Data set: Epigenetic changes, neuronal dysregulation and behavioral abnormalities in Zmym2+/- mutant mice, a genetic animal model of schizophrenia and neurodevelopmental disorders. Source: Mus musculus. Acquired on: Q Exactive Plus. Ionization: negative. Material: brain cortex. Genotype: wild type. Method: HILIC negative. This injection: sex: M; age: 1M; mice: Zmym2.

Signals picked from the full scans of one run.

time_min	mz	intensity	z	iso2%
0.35	85.041	3.8e5	-	-
0.35	112.052	2.8e5	-	-
0.35	88.041	2.7e5	-	-
0.35	112.016	2.3e5	-	-
0.35	127.026	1.6e5	-	-
0.35	99.020	1.5e5	-	-
0.35	145.062	1.5e5	-	-
0.35	84.020	1.3e5	-	-
0.36	97.988	8.9e5	-	-
0.36	115.921	3.1e5	-	-
0.36	95.997	2.0e5	-	-
0.36	110.000	1.4e5	-	-
0.36	110.993	1.1e5	-	-
0.37	116.929	5.2e5	-	-
0.37	123.057	2.5e5	-	-
0.37	123.012	1.3e6	1	4
0.37	155.010	1.0e6	-	-
0.37	77.970	3.2e5	1	-
0.37	73.030	2.6e5	-	-
0.37	78.967	2.4e5	-	-
0.37	109.996	2.1e5	-	-
0.37	91.985	1.4e5	-	-
0.37	96.976	1.1e5	-	-
0.38	100.934	4.0e5	-	-
0.38	95.997	3.0e5	-	-
0.38	176.984	1.4e5	-	-
0.38	136.937	1.2e5	-	-
0.38	194.940	1.2e5	-	-
0.40	136.937	1.8e5	-	-
0.40	95.997	3.1e5	-	-
0.40	123.057	3.0e5	-	-
0.42	73.030	2.3e5	-	-
0.43	97.988	9.0e5	-	-
0.43	77.970	2.3e5	-	-
0.43	299.063	2.1e5	-	-
0.43	182.979	4.3e5	-	-
0.44	94.981	1.3e6	-	-
0.44	123.012	9.2e5	-	-
0.44	155.947	7.3e5	-	-
0.44	100.934	4.4e5	-	-
